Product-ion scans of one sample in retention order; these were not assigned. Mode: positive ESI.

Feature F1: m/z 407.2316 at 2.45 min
230.122   100; 323.186   96; 212.110   53; 164.085   51
258.119   31; 371.209   24; 208.042   23; 210.094   22
353.195   22; 196.114   20; 324.190   19; 86.065   18
194.097   13; 120.054   12; 231.127   10; 164.048   9
100.083   9; 245.171   9; 128.081   8; 213.113   8
168.080   8; 162.035   7

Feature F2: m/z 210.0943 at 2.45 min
152.083   100; 124.086   97; 136.087   49; 96.014   39
164.085   26; 182.097   26; 154.099   15; 120.055   13
163.100   12; 84.013   9; 94.037   8; 81.035   7
146.004   7; 153.088   7; 82.034   5; 79.025   5
84.051   5; 105.043   5; 110.031   5; 183.102   5
84.929   5; 210.095   5

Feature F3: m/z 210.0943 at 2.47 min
124.086   100; 152.083   94; 136.087   46; 96.014   43
182.096   31; 164.085   28; 154.099   12; 81.038   10
84.013   8; 94.035   8; 84.049   7; 120.052   7
125.090   7; 146.002   7; 68.016   6; 137.089   6
153.086   4; 108.052   4; 122.068   4; 163.102   4
95.043   3; 164.012   3

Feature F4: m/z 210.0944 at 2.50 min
152.084   100; 124.086   97; 96.015   51; 136.087   48
164.084   32; 182.098   29; 84.013   20; 154.100   13
81.038   10; 84.049   9; 146.001   8; 68.015   8
153.087   8; 79.022   6; 94.036   6; 80.017   5
125.089   5; 97.045   5; 108.052   4; 163.101   4
82.034   4; 96.051   3

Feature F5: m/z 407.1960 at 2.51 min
212.111   100; 323.186   91; 208.042   81; 230.122   78
258.119   68; 130.024   42; 164.085   37; 164.049   35
180.045   32; 100.083   30; 371.212   28; 162.033   26
86.065   25; 353.198   24; 146.094   24; 196.114   24
168.117   22; 214.126   21; 210.094   21; 226.055   21
120.054   21; 324.189   20

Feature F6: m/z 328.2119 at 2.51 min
169.112   100; 116.043   41; 70.031   39; 72.048   21
136.052   19; 104.079   14; 197.110   13; 215.121   12
156.054   10; 229.139   10; 170.115   10; 86.066   9
231.153   9; 110.043   9; 129.076   7; 144.021   7
183.096   6; 183.128   5; 154.136   5; 91.023   5
127.023   4; 81.013   4

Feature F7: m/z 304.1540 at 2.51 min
159.069   100; 132.056   66; 188.051   44; 130.025   39
144.056   37; 86.065   33; 170.039   27; 146.037   25
158.094   20; 198.130   20; 156.079   19; 160.072   19
72.048   19; 132.075   17; 84.013   16; 129.077   16
142.039   13; 198.092   12; 70.032   11; 112.084   11
143.093   11; 84.049   11

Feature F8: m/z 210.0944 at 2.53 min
124.086   100; 152.084   99; 136.087   49; 96.014   45
182.097   37; 164.085   24; 125.089   11; 84.049   11
146.002   11; 154.099   10; 79.020   10; 153.087   9
94.035   7; 108.053   6; 164.014   5; 96.050   4
122.072   4; 68.015   4; 80.017   4; 84.014   4
210.095   4; 165.002   4

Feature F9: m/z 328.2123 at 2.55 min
169.112   100; 70.031   46; 136.051   16; 86.066   12
197.109   12; 72.048   10; 170.115   10; 116.044   6
231.155   6; 120.054   6; 110.043   5; 229.138   5
132.077   5; 183.129   5; 152.121   5; 215.122   5
127.025   5; 119.022   4; 91.023   4; 169.076   4
326.172   4; 81.013   4

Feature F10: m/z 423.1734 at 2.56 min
149.051   100; 293.104   53; 405.162   38; 180.045   27
126.029   15; 132.023   13; 264.109   13; 261.112   13
131.038   12; 341.139   11; 102.008   11; 198.060   9
175.032   8; 103.011   8; 127.013   8; 406.165   7
231.100   7; 294.106   7; 184.076   7; 389.164   7
150.054   6; 159.036   6

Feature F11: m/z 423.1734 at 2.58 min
149.051   100; 293.104   50; 405.162   38; 180.045   33
132.022   18; 126.029   18; 131.038   16; 103.010   12
102.008   12; 184.074   11; 127.013   10; 175.032   10
261.112   10; 198.058   8; 202.069   8; 294.108   8
406.167   8; 150.052   8; 159.035   7; 142.062   7
136.051   6; 231.099   6

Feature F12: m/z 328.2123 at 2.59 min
169.112   100; 70.032   58; 104.079   30; 86.065   21
197.108   15; 231.153   14; 72.048   13; 215.122   11
185.143   10; 152.119   9; 185.079   9; 127.023   8
269.122   8; 170.116   8; 112.047   8; 165.071   7
212.110   7; 129.075   7; 217.137   7; 326.168   6
140.046   6; 132.077   6

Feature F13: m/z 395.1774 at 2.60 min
130.024   100; 217.064   32; 84.013   25; 393.202   18
154.027   17; 88.009   12; 200.037   10; 161.077   9
171.055   8; 199.052   6; 131.027   5; 153.043   4

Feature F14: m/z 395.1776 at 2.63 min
130.024   100; 84.013   31; 217.064   29; 154.027   18
88.008   13; 161.077   10; 200.036   9; 171.054   9
393.202   8; 199.052   7; 131.028   7; 153.043   6
136.051   5; 218.066   3

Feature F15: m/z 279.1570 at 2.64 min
120.054   100; 86.065   74; 262.129   34; 234.132   17
161.037   10; 103.025   9; 166.064   8; 121.057   8
69.036   8; 263.134   7; 216.121   5; 119.057   5
102.026   5; 131.024   5; 95.055   4; 164.048   4
147.023   4; 93.040   4; 110.044   4; 84.012   3
147.039   3; 244.119   3

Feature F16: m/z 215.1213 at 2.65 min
155.084   100; 154.100   34; 95.055   29; 215.119   21
109.073   15; 93.039   12; 156.088   11; 137.070   11
114.026   10; 81.038   10; 85.008   10; 152.083   9
70.978   8; 126.104   7; 84.012   7; 99.017   7
102.027   7; 67.020   7; 81.003   6; 91.023   5
117.044   5; 74.029   5

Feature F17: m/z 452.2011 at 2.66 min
145.037   100; 99.026   35; 199.052   32; 130.024   20
153.043   19; 181.040   16; 256.078   13; 127.024   11
220.119   11; 274.090   7; 146.040   7; 136.014   5
211.053   5; 84.013   4; 200.055   4

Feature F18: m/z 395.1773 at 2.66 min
130.024   100; 84.013   33; 217.064   28; 154.027   24
136.050   22; 88.009   13; 161.077   11; 200.037   10
171.054   8; 120.054   7; 192.082   7; 199.053   7
262.150   7; 131.027   6; 201.105   5; 166.065   4
137.996   4; 153.043   4; 202.067   3; 102.027   3
193.084   3; 148.036   3

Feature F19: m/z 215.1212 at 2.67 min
155.084   100; 154.099   83; 95.056   33; 109.074   24
137.071   22; 215.123   19; 91.024   16; 93.039   14
126.101   13; 70.979   11; 67.021   11; 99.016   10
81.038   9; 119.058   8; 95.019   8; 107.057   7
172.113   6; 156.088   6; 85.007   6; 135.055   6
114.028   5; 83.054   5

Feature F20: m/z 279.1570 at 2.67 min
86.065   100; 120.054   73; 161.038   16; 166.064   14
69.036   8; 149.036   7; 234.133   7; 87.069   5
103.026   5; 147.020   5; 137.036   5; 121.057   5
131.024   4; 217.103   4; 81.039   3; 164.048   3
73.992   3

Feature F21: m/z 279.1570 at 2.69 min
120.054   100; 86.065   44; 161.038   24; 84.013   19
121.056   15; 147.021   9; 234.131   9; 103.026   8
166.064   7; 95.057   7; 154.098   7; 164.047   6
131.024   6; 217.106   6; 234.092   6; 123.019   5
146.038   5; 161.073   5; 193.032   5; 186.070   4
162.067   4; 191.064   4

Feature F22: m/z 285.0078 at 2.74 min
108.016   100; 155.988   89; 92.019   77; 129.991   13
110.032   7; 100.082   6; 156.992   5; 109.019   4
93.025   4; 65.005   4; 237.143   4; 131.989   3
247.128   3; 157.984   3

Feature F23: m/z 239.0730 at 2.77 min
153.115   100; 239.072   32; 154.119   11; 164.084   5
105.041   4; 110.043   4; 109.025   3; 87.013   3
164.050   3; 86.067   3; 93.040   3; 183.044   3
237.148   3; 119.059   3

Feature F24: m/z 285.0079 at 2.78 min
108.016   100; 155.988   86; 92.019   66; 129.991   9
110.033   6; 109.020   5; 93.022   5; 237.144   4
131.989   4; 156.991   3

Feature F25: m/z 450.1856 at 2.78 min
145.037   100; 130.024   79; 177.012   72; 239.073   61
199.052   41; 99.026   36; 217.089   35; 153.043   22
195.024   20; 181.041   16; 177.996   15; 127.025   11
288.053   11; 131.023   11; 211.053   11; 256.078   10
136.014   9; 173.060   9; 84.013   8; 231.027   8
274.092   7; 146.039   6

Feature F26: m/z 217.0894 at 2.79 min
155.047   100; 111.016   74; 173.059   48; 83.018   43
101.030   26; 113.032   23; 127.049   19; 99.015   11
156.052   7; 137.034   7; 217.090   7; 129.029   4
91.024   4; 112.021   4; 87.013   3; 174.063   3

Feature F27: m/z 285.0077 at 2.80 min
108.016   100; 155.988   91; 92.019   75; 129.991   14
109.019   7; 110.032   6; 156.992   6; 65.005   4
93.022   4; 157.985   3

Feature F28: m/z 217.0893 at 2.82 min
155.047   100; 111.016   70; 83.018   42; 173.060   38
113.032   21; 101.031   19; 127.049   16; 99.015   8
217.088   6; 156.051   6; 137.035   5; 129.030   4
112.020   4

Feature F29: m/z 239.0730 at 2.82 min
239.073   100; 120.053   37; 193.115   26; 91.024   9
167.051   9; 151.016   8; 137.042   8; 153.114   8
178.090   8; 93.041   8; 124.037   7; 192.118   7
84.048   7; 98.030   7; 118.039   7; 129.042   7
146.040   6; 125.078   6; 94.032   6; 121.046   6
148.053   6; 131.026   5

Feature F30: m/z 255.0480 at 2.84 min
207.131   100; 253.141   20; 208.134   14; 127.025   12
99.052   11; 135.030   11; 107.033   11; 186.084   10
237.141   10; 127.085   10; 95.030   9; 241.102   9
177.117   9; 109.012   9; 219.130   8; 83.029   7
125.071   6; 119.059   6; 105.042   5; 120.053   5
116.045   5; 135.064   5

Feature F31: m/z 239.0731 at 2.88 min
120.054   100; 174.070   79; 193.113   43; 110.033   35
239.072   31; 130.025   30; 146.071   29; 105.041   28
222.167   27; 179.097   24; 108.053   21; 125.080   21
165.118   18; 163.063   16; 132.054   15; 91.023   15
149.001   15; 103.025   15; 131.057   14; 161.078   13
130.977   12; 107.021   12

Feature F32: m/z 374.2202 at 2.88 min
86.065   100; 120.054   51; 197.110   45; 243.119   39
215.120   38; 132.077   35; 188.049   30; 374.224   27
257.093   24; 191.087   21; 170.095   20; 110.044   19
84.013   18; 283.070   18; 244.140   17; 198.098   16
116.043   16; 142.098   15; 102.025   15; 138.067   15
130.040   15; 372.205   14

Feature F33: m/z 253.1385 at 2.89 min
207.130   100; 208.133   14; 253.139   10; 127.085   9
83.028   5; 99.051   5; 95.031   4

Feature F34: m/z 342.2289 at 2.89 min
183.129   100; 86.065   98; 70.032   60; 185.144   54
168.153   24; 245.171   18; 72.048   17; 340.201   17
183.092   15; 304.180   15; 211.126   14; 184.133   13
132.077   11; 231.156   10; 150.069   8; 229.138   7
213.144   7; 322.191   6; 305.184   5; 275.066   5
257.058   5; 189.073   5

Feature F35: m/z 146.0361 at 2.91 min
91.024   100; 118.038   66; 117.030   55; 119.043   8
90.015   7; 92.028   5; 89.008   4; 65.004   3
116.023   3

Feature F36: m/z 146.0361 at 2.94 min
91.024   100; 118.038   70; 117.030   60; 92.027   8
89.008   6; 119.041   5; 90.017   5; 65.006   3

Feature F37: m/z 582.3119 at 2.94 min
309.119   100; 295.145   55; 169.112   53; 197.109   44
271.113   22; 293.127   16; 368.172   16; 102.027   14
312.179   13; 267.111   12; 301.144   12; 310.124   12
116.043   11; 263.126   11; 70.032   11; 142.062   10
159.069   9; 294.131   9; 215.121   8; 311.131   8
318.168   8; 296.144   8

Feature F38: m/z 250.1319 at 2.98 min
159.061   100; 161.077   91; 109.074   26; 69.037   13
119.984   13; 160.065   12; 88.975   11; 206.136   11
107.057   11; 127.086   10; 167.084   10; 202.116   9
87.991   9; 86.996   8; 146.046   8; 105.041   7
162.079   7; 100.082   7; 131.061   7; 67.020   7
104.972   7; 143.063   7

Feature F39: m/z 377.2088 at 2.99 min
219.084   100; 120.054   65; 86.066   46; 189.071   28
176.086   22; 185.144   21; 375.190   18; 201.073   17
159.059   14; 220.086   14; 70.032   11; 200.074   10
166.064   10; 137.035   9; 72.048   9; 142.099   9
265.143   9; 175.054   9; 279.158   9; 173.075   9
147.057   8; 221.109   8

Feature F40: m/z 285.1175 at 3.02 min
285.118   100; 179.134   22; 283.188   20; 145.076   16
133.076   15; 283.132   13; 161.074   11; 283.107   10
110.042   10; 95.056   10; 130.040   10; 165.046   10
175.089   10; 157.077   10; 237.146   10; 155.062   9
239.100   9; 189.068   9; 208.114   9; 95.029   9
171.013   9; 149.072   8

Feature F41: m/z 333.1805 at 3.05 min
298.167   100; 154.026   83; 169.057   48; 108.016   40
109.036   38; 245.137   37; 121.074   34; 263.148   33
131.059   30; 252.161   29; 93.038   29; 163.090   29
285.110   29; 135.091   28; 95.021   27; 123.054   27
283.138   27; 245.055   26; 299.172   26; 133.074   26
170.059   25; 188.054   24

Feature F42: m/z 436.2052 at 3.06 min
162.000   100; 130.024   58; 272.118   46; 161.077   38
290.129   35; 361.170   33; 143.064   30; 187.095   28
159.062   25; 177.012   25; 145.037   24; 186.111   22
143.988   20; 115.989   17; 169.083   17; 129.040   12
112.012   8; 163.002   7; 307.157   7; 84.013   7
289.146   7; 273.121   7

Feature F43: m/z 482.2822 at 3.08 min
482.283   100; 156.054   37; 436.275   30; 110.044   26
253.128   16; 295.139   16; 297.155   14; 137.034   13
437.279   13; 480.264   10; 438.288   10; 265.089   8
293.127   8; 86.066   8; 354.197   7; 251.109   7
269.126   7; 317.053   7; 296.141   7; 95.030   7
291.147   6; 120.054   6

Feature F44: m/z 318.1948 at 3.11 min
300.184   100; 301.188   19; 318.195   10

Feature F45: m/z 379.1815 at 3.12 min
161.077   100; 143.064   19; 233.105   17; 130.025   16
84.013   14; 215.093   12; 171.054   11; 111.089   10
232.120   9; 109.074   9; 162.080   8; 120.054   8
69.036   7; 289.167   7; 86.996   6; 249.038   6
137.035   6; 188.018   5; 217.066   5; 155.083   5
153.067   5; 119.059   5

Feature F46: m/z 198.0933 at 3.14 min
114.028   100; 86.029   82; 152.084   63; 124.086   27
96.015   24; 82.033   19; 134.071   18; 84.012   13
110.031   13; 170.096   12; 86.066   10; 84.049   10
68.016   8; 151.052   8; 139.088   8; 69.000   7
142.025   7; 83.006   6; 95.056   6; 84.997   6
83.017   5; 153.088   5

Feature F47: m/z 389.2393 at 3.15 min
323.161   100; 116.043   100; 226.102   76; 86.065   60
211.126   55; 183.129   44; 231.075   39; 249.086   36
339.194   29; 213.061   26; 70.031   23; 212.125   17
387.189   16; 198.104   15; 295.166   15; 325.213   15
324.164   13; 308.186   12; 101.041   12; 195.094   11
305.150   11; 136.014   11

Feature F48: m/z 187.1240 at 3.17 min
100.083   100; 187.125   29; 169.112   20; 126.065   12
105.039   10; 109.040   10; 115.027   8; 126.105   8
185.050   7; 81.037   7; 77.007   7; 109.074   6
143.050   6; 121.074   6; 127.062   6; 130.041   6
93.038   5; 79.022   5; 126.019   5; 150.984   4
101.086   4; 128.036   4

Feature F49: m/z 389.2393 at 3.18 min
116.043   100; 323.161   91; 86.065   71; 226.102   66
211.126   53; 183.130   33; 202.125   28; 339.192   23
212.125   18; 325.214   16; 199.161   16; 131.024   15
70.032   14; 324.162   13; 101.042   12; 197.109   12
195.095   11; 387.126   11; 305.147   10; 126.030   10
151.015   9; 311.197   9

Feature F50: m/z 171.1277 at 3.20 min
72.011   100; 171.128   23; 89.040   22; 83.054   21

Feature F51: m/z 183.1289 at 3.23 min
72.048   100; 91.024   23; 93.040   17; 95.056   13
119.058   10; 73.050   9; 137.073   9; 79.022   8
109.074   7; 123.054   5; 124.027   4; 67.020   4
165.049   4; 81.036   4; 105.039   4; 77.005   4
105.017   4; 129.044   4; 143.059   4; 151.016   3
137.036   3; 95.021   3

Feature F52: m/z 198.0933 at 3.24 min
114.027   100; 184.092   94; 86.029   79; 152.084   74
185.099   54; 124.086   35; 96.015   30; 134.071   22
82.033   19; 84.013   15; 170.096   14; 157.065   13
110.032   12; 142.025   9; 68.015   7; 153.088   6
69.000   6; 115.030   6; 91.024   6; 84.050   6
95.056   5; 86.065   5

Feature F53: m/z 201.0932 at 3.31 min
95.056   100; 93.040   31; 109.073   31; 91.024   27
119.059   18; 67.020   17; 137.072   8; 81.038   8
184.091   6; 96.060   5; 79.022   5; 95.020   4
105.041   4; 71.016   4; 185.098   3; 68.999   3

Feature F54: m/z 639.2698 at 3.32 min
383.196   100; 232.154   35; 278.161   34; 177.012   31
369.216   26; 399.162   23; 384.201   20; 145.037   17
306.062   15; 439.156   11; 130.025   11; 275.067   11
257.056   9; 339.167   9; 367.201   8; 279.167   8
337.153   7; 184.053   7; 280.077   6; 289.165   6
325.190   6; 277.202   6

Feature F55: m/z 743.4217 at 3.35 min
383.196   100; 383.153   31; 384.199   23; 399.164   21
367.198   17; 385.210   16; 369.215   14; 397.119   13
441.242   13; 307.181   7; 327.205   7; 401.173   7
381.178   6; 309.199   6; 273.168   6; 363.225   5
291.188   5; 184.055   5; 417.175   5; 381.221   5
443.250   4; 323.139   4

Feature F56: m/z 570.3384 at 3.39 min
184.053   100; 104.078   29; 570.338   16; 552.328   11
534.315   10; 412.201   9; 452.236   7; 258.040   6
185.057   6; 258.096   4; 225.093   4; 553.329   4
516.303   4; 86.066   4; 568.322   4; 214.047   4
453.243   3

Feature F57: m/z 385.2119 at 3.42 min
385.212   100; 383.254   43; 290.199   34; 291.202   28
382.251   27; 155.093   6; 308.210   6; 196.115   5
309.216   5; 262.203   5; 292.207   4; 179.109   3
263.205   3; 168.115   2; 136.052   2; 210.094   2
281.088   2; 383.193   2; 95.056   2; 180.114   1
197.111   1; 167.085   1

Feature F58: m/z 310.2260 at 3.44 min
292.215   100; 310.226   67; 138.103   26; 293.218   16
264.218   8; 274.202   5; 264.182   5; 290.199   4
150.104   4; 282.230   3; 109.073   3; 139.108   3

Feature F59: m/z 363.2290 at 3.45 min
133.076   100; 291.183   94; 149.051   83; 156.080   79
95.055   77; 107.056   66; 121.075   65; 274.202   64
147.093   63; 93.040   63; 125.070   57; 131.060   57
159.093   55; 161.074   55; 83.054   52; 273.171   50
105.041   50; 109.073   48; 135.092   48; 145.078   45
177.107   44; 119.060   43

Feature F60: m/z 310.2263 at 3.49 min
292.214   100; 310.226   49; 293.218   16; 264.218   11
192.118   10; 80.018   5; 194.135   5; 274.203   4
264.183   3; 210.131   3

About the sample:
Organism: Amanita constricta
Mass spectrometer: impact HD
Extract: methanol
Setting: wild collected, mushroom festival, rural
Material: mushroom fruiting body tissue
Study: Mount Pisgah Mushrooms 2019 Samples
Tags: Mushrooms, Mount Pisgah
